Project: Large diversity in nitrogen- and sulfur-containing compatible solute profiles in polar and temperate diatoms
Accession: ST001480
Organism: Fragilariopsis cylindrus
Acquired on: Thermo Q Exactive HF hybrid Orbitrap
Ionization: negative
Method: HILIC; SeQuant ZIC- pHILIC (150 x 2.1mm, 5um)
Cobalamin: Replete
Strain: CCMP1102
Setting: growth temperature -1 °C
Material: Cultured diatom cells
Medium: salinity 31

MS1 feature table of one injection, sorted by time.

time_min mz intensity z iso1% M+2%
19.66 190.073 2.9e5 - - -
19.66 173.083 2.9e5 - - -
19.66 76.003 2.8e5 - - -
19.66 174.067 2.8e5 - - -
19.66 69.008 2.6e5 - - -
19.66 76.987 2.6e5 - - -
19.66 191.057 2.6e5 - - -
19.66 225.089 2.4e5 - - -
19.66 60.980 2.3e5 - - -
19.66 92.049 2.3e5 - - -
19.66 150.030 2.1e5 - - -
19.66 84.008 2.1e5 - - -
19.66 185.083 2.1e5 - - -
19.66 158.046 2.0e5 - - -
19.66 228.089 1.8e5 - - -
19.66 96.056 1.8e5 - - -
19.66 133.059 1.8e5 - - -
19.66 84.019 1.8e5 - - -
19.66 104.024 1.6e5 - - -
19.66 188.057 1.6e5 - - -
19.66 156.056 1.6e5 - - -
19.66 98.035 1.5e5 - - -
19.66 110.024 1.5e5 - - -
19.66 112.998 1.4e5 - - -
19.66 200.058 1.4e5 - - -
19.66 180.077 1.4e5 - - -
19.66 101.060 1.0e5 - - -
19.66 158.072 1.0e5 - - -
19.66 99.008 8.3e4 - - -
19.68 61.004 3.1e5 - - -
19.69 164.046 3.0e5 - - -
19.69 193.073 2.4e5 - - -
19.69 172.957 2.4e5 - - -
19.69 166.054 1.4e5 - - -
19.69 89.023 1.3e5 - - -
19.69 141.001 1.2e5 - - -
19.69 78.958 1.2e5 - - -
19.69 168.077 1.0e5 - - -
19.72 213.074 1.9e5 - - -
19.72 258.882 9.0e4 - - -
19.74 143.107 1.1e5 - - -
19.76 73.028 1.9e5 - - -
19.77 72.992 1.7e5 - - -
19.79 60.974 1.8e5 - - -
19.79 87.044 1.0e5 - - -
19.82 61.004 2.3e5 - - -
19.84 60.869 6.6e5 - - -
19.85 337.907 1.4e5 - - -
19.87 119.024 4.8e5 - - -
19.87 89.013 3.2e5 - - -
19.87 178.061 2.2e5 - - -
19.87 151.050 2.1e5 - - -
19.87 135.030 1.4e5 - - -
19.87 141.001 1.4e5 - - -
19.88 91.021 1.2e5 - - -
19.90 173.046 3.3e5 - - -
19.90 201.078 2.6e5 - - -
19.90 199.062 1.4e5 - - -
19.90 204.089 1.3e5 - - -
19.92 125.035 7.5e5 - - -
19.92 133.051 7.2e5 - - -
19.92 157.051 7.2e5 - - -
19.92 121.040 7.1e5 - - -
19.92 111.055 6.5e5 - - -
19.92 162.067 6.5e5 - - -
19.92 149.046 6.5e5 - - -
19.92 97.040 6.4e5 - - -
19.92 99.019 6.1e5 - - -
19.92 147.067 5.7e5 - - -
19.92 138.066 5.5e5 - - -
19.92 189.078 5.5e5 - - -
19.92 160.051 5.3e5 - - -
19.92 111.019 5.1e5 - - -
19.92 186.078 5.0e5 - - -
19.92 146.035 5.0e5 - - -
19.92 93.008 4.9e5 - - -
19.92 137.035 4.6e5 - - -
19.92 166.062 4.5e5 - - -
19.92 94.004 4.5e5 - - -
19.92 94.029 4.5e5 - - -
19.92 177.078 4.3e5 - - -
19.92 152.046 4.2e5 - - -
19.92 187.062 4.1e5 - - -
19.92 144.056 4.0e5 - - -
19.92 202.073 3.9e5 - - -
19.92 67.029 3.8e5 - - -
19.92 116.024 3.8e5 - - -
19.92 173.082 3.7e5 - - -
19.92 135.055 3.6e5 - - -
19.92 138.030 3.6e5 - - -
19.92 161.046 3.5e5 - - -
19.92 139.050 3.1e5 - - -
19.92 216.089 3.1e5 - - -
19.92 108.056 3.0e5 - - -
19.92 127.050 2.9e5 - - -
19.92 120.019 2.9e5 - - -
19.92 205.073 2.8e5 - - -
19.92 137.046 2.8e5 - - -
19.92 110.024 2.7e5 - - -
19.92 146.072 2.6e5 - - -
